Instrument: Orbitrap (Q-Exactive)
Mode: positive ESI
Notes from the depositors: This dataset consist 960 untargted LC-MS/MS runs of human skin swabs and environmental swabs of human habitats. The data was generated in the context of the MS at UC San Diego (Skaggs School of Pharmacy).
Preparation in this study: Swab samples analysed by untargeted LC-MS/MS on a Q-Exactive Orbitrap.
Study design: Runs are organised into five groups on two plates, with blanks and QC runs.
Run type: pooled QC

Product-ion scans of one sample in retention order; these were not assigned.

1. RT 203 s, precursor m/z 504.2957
abundant (50-100%) | 504.2949
less abundant (15-50%) | 135.0804
low abundance (0-15%) | 209.1204,432.2794,118.1235,173.0976,89.0612,110.1148,95.0504,305.2545,80.0296

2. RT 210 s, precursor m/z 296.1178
abundant (50-100%) | 291.1112,273.1008,255.0902
less abundant (15-50%) | 292.1143
low abundance (0-15%) | 274.1043,232.9276,237.0936,250.9382,277.1828,279.1630,217.0777,123.0822,225.0831,269.1103,243.0941,256.0979,291.0821,273.0756,199.0671,81.0713,95.0871,107.0868,109.1024,255.0665,84.9607,261.1515,105.0709,93.0711,209.0988,83.0867,277.1529,233.1561,111.0818,159.1188,163.1127,113.0610

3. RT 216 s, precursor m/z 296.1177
abundant (50-100%) | 291.1112,273.1007
less abundant (15-50%) | 255.0900,292.1143
low abundance (0-15%) | 237.0929,274.1048,232.9277,217.0750,256.0983,250.9389,95.0869,243.0939,123.0824,199.0668,273.0751,225.0831,291.0818,269.1096,291.0666,209.0990,81.0710,147.1183,255.0666,89.0607,121.1025,123.1182,111.0814,107.0868,279.1628,238.0978,135.1182,233.1557,109.1024,119.0868,209.1551,251.1665

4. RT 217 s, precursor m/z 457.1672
abundant (50-100%) | 457.1675
less abundant (15-50%) | 411.1702,213.0768,291.1160
low abundance (0-15%) | 273.1056,241.0716,115.0764,205.1286,453.2712,310.3109,97.0659,230.2430,169.0625,141.9570

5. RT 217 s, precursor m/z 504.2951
abundant (50-100%) | 504.2952
low abundance (0-15%) | 118.1244,103.0405,135.0822,269.7289,102.0924,138.1219

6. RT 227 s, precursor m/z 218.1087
abundant (50-100%) | 218.1123
less abundant (15-50%) | 203.0852
low abundance (0-15%) | 141.0006,95.0506,204.0923,105.0349,173.1351,172.9545,173.0987,159.0824,159.1178,201.1299,163.0767,201.0928,203.1452,119.0870,81.0710,145.1024,202.0796,161.0978,84.9609,191.1095,177.0926,107.0868,177.1291,215.0619,135.0822,95.0868,133.1027,105.0710,93.0711,190.9668,109.9820,120.0820,97.1028

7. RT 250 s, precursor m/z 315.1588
abundant (50-100%) | 149.0597,315.1634
less abundant (15-50%) | 187.0753,105.0351,299.1682
low abundance (0-15%) | 271.1698,150.0651,269.1576,297.1529,95.0869,229.1257,83.0869,107.0872,188.0815,109.1026,121.1030,111.0820,81.0711,199.0776,257.1576,175.0982,187.1135,197.0827,227.1439,213.0938,270.1604,147.0824,133.1027,255.1399,95.0499,119.0867,273.1512,121.0660,213.1284,145.0660,185.0966

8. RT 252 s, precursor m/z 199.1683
abundant (50-100%) | 81.0705,199.1721,95.0859,109.1014
less abundant (15-50%) | 123.1170,107.0859,83.0861,163.1481,121.1013,128.9524,146.9613,93.0703,85.0653,85.1017,97.1016,100.0761,135.1169
low abundance (0-15%) | 99.0819,158.9613,79.0548,135.9456,137.1342,181.1611,111.0817,111.1184,155.1450,158.1561,97.0662,95.0506,82.0748,125.0978,176.9744,140.0484,164.1539,183.1767,153.9576

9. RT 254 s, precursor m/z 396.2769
abundant (50-100%) | 379.3134
less abundant (15-50%) | 85.0654,380.3242,287.2050,251.1822
low abundance (0-15%) | 269.1929,118.0875,123.0820,317.1781,379.2342,209.1339,333.2100,81.0710,213.1289,305.2124,245.1940,191.1088,95.0867,334.3052,368.9537,171.1186,199.0981

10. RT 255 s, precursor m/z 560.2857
abundant (50-100%) | 560.2852
less abundant (15-50%) | 131.0356
low abundance (0-15%) | 488.2661,135.0820,118.1241,100.1135,86.0980,173.0985,489.2730,132.0383,146.1189,230.1108,261.0640,175.1347,174.1155,88.8936

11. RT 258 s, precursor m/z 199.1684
abundant (50-100%) | 81.0704,199.1720,109.1015,163.1479,107.0858,95.0860
less abundant (15-50%) | 83.0861,123.1170,85.0653,121.1013,93.0703,128.9524,97.1015,146.9612,85.1025,100.0761,181.1584,135.1168,99.0808,164.1514
low abundance (0-15%) | 111.0808,97.0653,135.9455,125.0963,79.0555,140.0472,137.1328,158.9636,153.9581,111.1185,95.0506,82.0744,143.0873,113.0973,108.0899,88.9693

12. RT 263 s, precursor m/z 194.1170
abundant (50-100%) | 194.1209
less abundant (15-50%) | 135.0460,121.1030,177.1302
low abundance (0-15%) | 109.1030,149.1347,135.1188,93.0715,107.0873,95.0872,81.0714,159.1192,137.0980,166.0887,89.0614,177.1665,113.9655,179.0971,85.0300,166.1614,107.0509,91.0559,109.9604,136.0495,97.1029,79.0557,131.9762,83.0870,189.0465,123.1186,135.0825,139.0773,111.0822,119.0872,149.0985,167.1455

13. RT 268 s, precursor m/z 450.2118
abundant (50-100%) | 131.0340
less abundant (15-50%) | 265.1068,209.1174,135.0807
low abundance (0-15%) | 209.1559,109.1023,132.0385,89.0607,173.0978,210.1249,129.8986,99.0451

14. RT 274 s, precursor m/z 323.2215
abundant (50-100%) | 305.2106,287.2006,127.0755
less abundant (15-50%) | 183.1406,107.0495,135.1168,95.0870,109.1015,83.0497,107.0858,141.0910,259.2054,288.2040,121.1014,147.1170,165.1271,119.0858,81.0705,306.2151,123.0821,133.1015,93.0714,217.1583,269.1901,177.1299,123.1169,109.0664,105.0714,135.0822
low abundance (0-15%) | 171.1194,99.0456,111.0821,261.1890,113.0614,137.0975,145.1031

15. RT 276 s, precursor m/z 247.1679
abundant (50-100%) | 124.0871
less abundant (15-50%) | 247.1684
low abundance (0-15%) | 125.0905,109.1015,148.0868,203.0619,137.0600,119.0861,201.1302,107.0871,121.1028,185.0516,177.0932,165.1158,123.0819,206.1425,133.1031,105.0714,112.0773,229.1611,189.1671,83.0868,203.1464,123.1184,95.0870,193.1243,207.1405,231.1765,231.1403,149.0606,145.1019,149.1335,93.0710,81.0709,159.1187,201.1660

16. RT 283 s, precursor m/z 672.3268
abundant (50-100%) | 268.0965
less abundant (15-50%) | 314.1382,286.1070,269.0997
low abundance (0-15%) | 315.1415,287.1103,270.1028,336.1200

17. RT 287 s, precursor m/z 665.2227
abundant (50-100%) | 352.1008,336.1202
less abundant (15-50%) | 353.0965
low abundance (0-15%) | 337.1299,354.1004,87.0454,174.7929

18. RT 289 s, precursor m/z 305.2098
abundant (50-100%) | 287.2001,259.2054
less abundant (15-50%) | 107.0496,288.2032,95.0860,109.1015,81.0704,269.1901,135.1169,147.0803,245.1898,107.0861,260.2088,119.0871,121.1012,241.1956,161.0961,93.0703
low abundance (0-15%) | 133.1028,123.0806,133.0648,287.1691,123.1171,145.1011,261.1526,121.0650,289.2191,259.1740,147.1187,261.1838,163.1117,135.0822,149.0960,189.1300,185.1323,217.1622

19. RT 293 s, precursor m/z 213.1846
abundant (50-100%) | 213.1885,81.0714,95.0872,85.0663
less abundant (15-50%) | 123.1187,121.1030,177.1666,109.1029,83.0871,107.0873,97.1028,135.1188,93.0715,99.0821,195.1776
low abundance (0-15%) | 113.0979,137.1345,111.1186,79.0557,96.0906,149.1348,100.1138,91.0560,97.0666,125.0981,178.1674,198.0821,127.1136,157.1039,111.0821,151.1505,124.1219,88.0774,85.1027,82.0747,163.1172

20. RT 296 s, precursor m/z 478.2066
abundant (50-100%) | 131.0339,265.1064
less abundant (15-50%) | 237.1118,135.0822,103.0393,173.0959
low abundance (0-15%) | 266.1144,219.1047,478.2091,97.0659,101.0724,109.1023,95.0866,93.0711,132.0379,136.0853,119.0869,81.0709,256.2543,290.9706,176.9264,238.1168,277.2170,104.0436,214.0143,140.1377,104.0626

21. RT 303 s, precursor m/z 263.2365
abundant (50-100%) | 95.0860,109.1014,81.0704,121.1013,245.1573,245.1937
less abundant (15-50%) | 135.1168,107.0859,147.1168,133.1029,123.1169,245.2300,247.1693,119.0858,149.1323,161.1325,149.0233,93.0703,217.1984,219.1741,105.0703,227.1794,201.1668,203.1793,83.0869,111.0807,217.1593,145.0666,175.1479,91.0548,145.1011,85.0290,143.0854,223.1118,187.1481,189.1273

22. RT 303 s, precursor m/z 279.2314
abundant (50-100%) | 95.0860,81.0704,109.1015
less abundant (15-50%) | 83.0861,97.1016,133.1012,85.1017,113.0963,121.1013,123.1169,135.1168,107.0859,91.0556,93.0703,261.1891,147.1168,149.1324,105.0702,245.2262,119.0857,263.2048,263.2411,111.1184,261.2253,161.1346,137.1324
low abundance (0-15%) | 151.1117,163.1503,79.0548,137.0961,149.0253,165.1274,97.0652,175.1481,151.1481,85.0654

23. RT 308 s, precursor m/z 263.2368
abundant (50-100%) | 95.0860,245.2263,81.0705,109.1015
less abundant (15-50%) | 133.1012,121.1014,123.1170,135.1169,147.1167,107.0858,119.0857,161.1324,149.1324,93.0704,246.2295,175.1481,163.1482,105.0703,83.0861,189.1636,165.1638,91.0547,137.1326
low abundance (0-15%) | 245.1903,79.0548,97.1016,151.1500,111.0808,245.1544,179.1793,97.0662,247.1694,219.1743,203.1794,85.0654,96.0895

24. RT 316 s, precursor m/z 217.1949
abundant (50-100%) | 217.1983
less abundant (15-50%) | 135.1169,121.1014,133.1012,147.1167,95.0860,119.0857,161.1324,81.0704,109.1015,107.0858,93.0703,105.0702
low abundance (0-15%) | 175.1481,149.1324,123.1170,91.0546,79.0548,201.1637,163.1480,135.0804,147.0805,173.1031,175.1120,149.0963,111.0808,159.1190,83.0860,163.1118,137.1322,199.1484,204.1540,131.0855,161.0983,189.1639,97.1015

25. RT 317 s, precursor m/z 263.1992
abundant (50-100%) | 95.0860,109.1015,81.0704,245.1936
less abundant (15-50%) | 121.1012,123.1169,147.1168,135.1169,245.2299,107.0858,149.1324,133.1012,93.0704,217.1950,149.0233,119.0857,227.1793,161.1325,207.1378,107.0706,203.1793,137.1325,105.0702,83.0861,97.1016,89.0602,189.1665,151.1484,163.1482,91.0546,175.1479,123.0806
low abundance (0-15%) | 237.1270,189.1275,246.1932,85.1016

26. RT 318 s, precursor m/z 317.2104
abundant (50-100%) | 317.2098,301.1802
less abundant (15-50%) | 231.1377
low abundance (0-15%) | 301.2156,271.2065,273.2220,109.1032,299.2008,302.1826,135.1187,95.0876,273.1859,173.1324,261.1860,203.1432,255.2105,285.1848,107.0876,133.1030,123.1187,81.0719,232.1408,121.1032,159.1166,181.0857,185.0294,272.2084,119.0874,147.1167,243.1746,149.0959,175.1116,283.1696,175.1479,191.1427,93.0719

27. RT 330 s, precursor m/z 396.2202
abundant (50-100%) | 337.1819,355.1923
less abundant (15-50%) | 335.1664,338.1851,356.1954,121.0629
low abundance (0-15%) | 309.1510,373.1889,271.1536,89.0583,336.1685,165.0909,327.1617,189.0054,333.1510,133.0839,372.1906,353.1777,379.3154,378.2086,85.0999,339.1870,354.1787,201.0400,375.1821,285.0983,95.0840,307.1345,310.1539,174.9904,374.1929,81.0687,93.0685,203.0194,109.0995,357.1983

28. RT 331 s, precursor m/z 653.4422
abundant (50-100%) | 371.1877
less abundant (15-50%) | 353.1765,372.1907,337.1820,355.1921,653.4331
low abundance (0-15%) | 354.1796,351.1608,373.1902,369.1710,335.1625,352.1630,394.2043,215.0566,370.1802,333.1494,189.0056,336.1876,321.2396,349.1441,309.1512,271.0831,327.2278,374.1900,327.1602

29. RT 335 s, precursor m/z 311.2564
abundant (50-100%) | 311.2553
less abundant (15-50%) | 95.0859,83.0861,97.1016,81.0705,109.1015
low abundance (0-15%) | 111.1170,91.0547,123.1170,135.1168,121.1013,85.1017,149.1324,107.0858,137.1324,163.1502,293.2519,93.0703,111.0807,177.1637,97.0652,149.0233,275.2772,277.2520,125.0962,139.1117,151.1481,125.1324,259.2415,295.2632,161.1346,85.0653,119.0857,293.2878,153.1272,99.0809

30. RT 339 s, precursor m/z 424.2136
abundant (50-100%) | 337.1820,355.1927
less abundant (15-50%) | 335.1665,338.1852,356.1958
low abundance (0-15%) | 336.1680,333.1507,353.1771,339.1843,149.0232,365.2154,189.0054,378.2087,383.2229,243.0681,357.1967,127.1119,109.1014,89.0602,257.0830,95.0860,203.0214,354.1757,334.1523,331.1353,81.0705,185.0111,165.0360,90.9481,174.9903,229.0511,237.0575,128.1152,271.0991,179.0512,83.0862

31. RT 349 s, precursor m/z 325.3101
abundant (50-100%) | 95.0860,109.1014,97.1016,83.0861,81.0704,284.2945,123.1170
less abundant (15-50%) | 111.1171,137.1324,85.0653,135.1168,121.1014,85.1017,151.1480,107.0858,149.1324,285.2979
low abundance (0-15%) | 93.0703,165.1638,177.1663,289.2881,99.0808,113.0976,125.1327,163.1478,179.1793,133.1012,191.1821,273.2578,291.2728,119.0859,205.1951,193.1979,110.1048,310.3101,147.1170

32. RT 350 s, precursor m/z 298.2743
abundant (50-100%) | 280.2632,95.0860,81.0704,83.0861,97.1016,109.1015
less abundant (15-50%) | 123.1170,228.2321,85.1017,257.2517,107.0858,257.1900,121.1014,281.2312,111.1184,135.1169,149.1345,281.2717,93.0703,137.1343,119.0872,163.1505,147.1169,282.2836,105.0714
low abundance (0-15%) | 133.1013,263.2415,97.0651,161.1346,89.0611,111.0806,245.2260,175.1481,171.1169,238.2568,139.1135

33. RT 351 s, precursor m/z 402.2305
abundant (50-100%) | 319.1689,144.9821
less abundant (15-50%) | 321.1671,165.0083,121.9663,146.9802,320.1723,146.9977,123.9645,301.1584
low abundance (0-15%) | 167.0064,360.1954,273.1654,130.9666,303.1563,148.9960,362.1935,115.0392,402.2301,123.9819,103.9557,95.0859,175.0040,81.0703,302.1620,384.3295,109.1013,129.0181,105.9541,132.9644,83.0861,275.1612,164.0006,164.9671,123.1169,247.2417

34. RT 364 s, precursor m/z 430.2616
abundant (50-100%) | 347.2003,144.9821
less abundant (15-50%) | 349.1987,165.0083,121.9664,348.2036,146.9802,329.1898,123.9645,146.9978
low abundance (0-15%) | 167.0064,301.1949,130.9665,388.2271,331.1878,430.2611,123.9819,148.9960,303.1933,330.1935,103.9557,175.0039,171.0139,390.2249,164.0007,164.9679,145.9862,302.1989,105.9540,132.9648,389.2347,166.0121,259.1479,95.0859,177.0022,85.0765

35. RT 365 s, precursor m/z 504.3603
abundant (50-100%) | 347.1767,291.1142,403.2393
less abundant (15-50%) | 348.1801,459.3018,235.0517,404.2428
low abundance (0-15%) | 460.3051,292.1174,504.3590,236.0591,171.0163,85.0766,403.1910,349.1897,471.3778,405.2520,95.0870,112.0885,447.3479,81.0706

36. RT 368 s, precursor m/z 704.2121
abundant (50-100%) | 91.0579,355.0695,299.0668
less abundant (15-50%) | 356.0701,357.0676,285.0090,223.0636,359.0282,361.0265,360.0284,300.0617,301.0591,167.0554,286.0096,225.0458,287.0125,431.0883,371.1019,373.1009,372.1014,224.0644,430.0910
low abundance (0-15%) | 358.0690,429.0881,225.0645,226.0434,149.0448,362.0341,227.0442,268.9778,93.0546,447.3466,375.0864,374.0977,302.0640,297.0873

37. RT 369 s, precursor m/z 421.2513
abundant (50-100%) | 357.2083
less abundant (15-50%) | 375.2181,358.2112,359.2097,337.1818,355.1930,335.1662,253.1257,377.2197
low abundance (0-15%) | 339.1980,189.0054,174.9902,95.0870,376.2222,109.1016,177.0081,173.0113,179.0527,338.1906,341.2047,81.0712,353.1852,158.9969,83.0869,203.0238,356.2025,97.1027,395.2354,336.1745,149.0251,85.1020,254.1321,131.0014,185.0130,110.0725,111.1182

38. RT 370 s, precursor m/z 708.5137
abundant (50-100%) | 495.2657,439.2034,607.3906,551.3271
less abundant (15-50%) | 496.2695,663.4548,383.1395,608.3935,117.0914,552.3335,664.4575,440.2124,87.0454
low abundance (0-15%) | 175.1352,327.0829,115.0769,501.3845,89.0608,497.2781,133.0872,384.1509,415.2016,99.0816,85.0774,447.3555,326.3439,340.7052,117.0854,609.4042,87.0934,547.0671,328.0934,81.0709,436.3178,335.9767

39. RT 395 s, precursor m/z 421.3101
abundant (50-100%) | 421.3098
less abundant (15-50%) | 365.2472
low abundance (0-15%) | 366.2504,309.1846,310.1880,367.2535

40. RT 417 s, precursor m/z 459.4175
abundant (50-100%) | 459.4176
low abundance (0-15%) | 95.0866,114.3167,81.8235,86.7680
